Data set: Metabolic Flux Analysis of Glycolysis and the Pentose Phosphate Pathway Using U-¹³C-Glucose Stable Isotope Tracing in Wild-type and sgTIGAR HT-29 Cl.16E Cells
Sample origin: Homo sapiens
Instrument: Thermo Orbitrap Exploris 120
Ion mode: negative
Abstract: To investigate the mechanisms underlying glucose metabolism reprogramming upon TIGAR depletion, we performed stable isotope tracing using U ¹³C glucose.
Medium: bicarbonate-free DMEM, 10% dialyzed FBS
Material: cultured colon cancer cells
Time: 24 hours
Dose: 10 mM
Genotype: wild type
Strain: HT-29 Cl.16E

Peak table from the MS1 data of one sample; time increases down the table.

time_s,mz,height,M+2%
96,197.9064,6.7e5,-
96,85.0295,5.3e5,-
96,106.9185,4.9e5,-
96,688.7791,4.1e5,-
96,199.9017,3.0e5,-
96,603.8018,2.9e5,-
96,136.8917,2.3e5,-
96,162.9138,2.1e5,-
96,986.9712,2.1e5,-
97,656.8314,9.7e5,-
97,732.0390,5.5e5,-
97,842.7603,4.7e5,-
97,241.8990,3.2e5,-
97,1002.9451,2.3e5,-
97,316.9211,9.3e5,-
97,817.0166,4.9e5,-
97,832.9906,4.0e5,-
97,332.8951,2.0e5,-
97,334.9780,6.2e5,44
97,901.9940,3.2e5,-
97,336.9846,2.3e5,-
97,338.9913,2.2e5,-
97,101.0608,6.9e5,-
97,339.9946,3.7e5,-
98,217.8782,2.4e5,-
98,223.0284,1.2e6,-
99,116.9286,3.7e5,-
99,143.9915,2.4e5,-
99,119.9470,2.3e5,-
100,201.0255,4.0e5,-
100,116.9286,4.5e5,-
100,157.0804,4.2e5,-
100,110.9812,3.6e5,-
100,108.0067,2.9e5,-
100,156.0770,1.9e5,-
100,153.0670,9.6e5,-
100,158.0837,4.2e5,-
100,242.0580,3.2e5,-
101,235.0700,6.8e5,-
101,243.0613,4.3e5,-
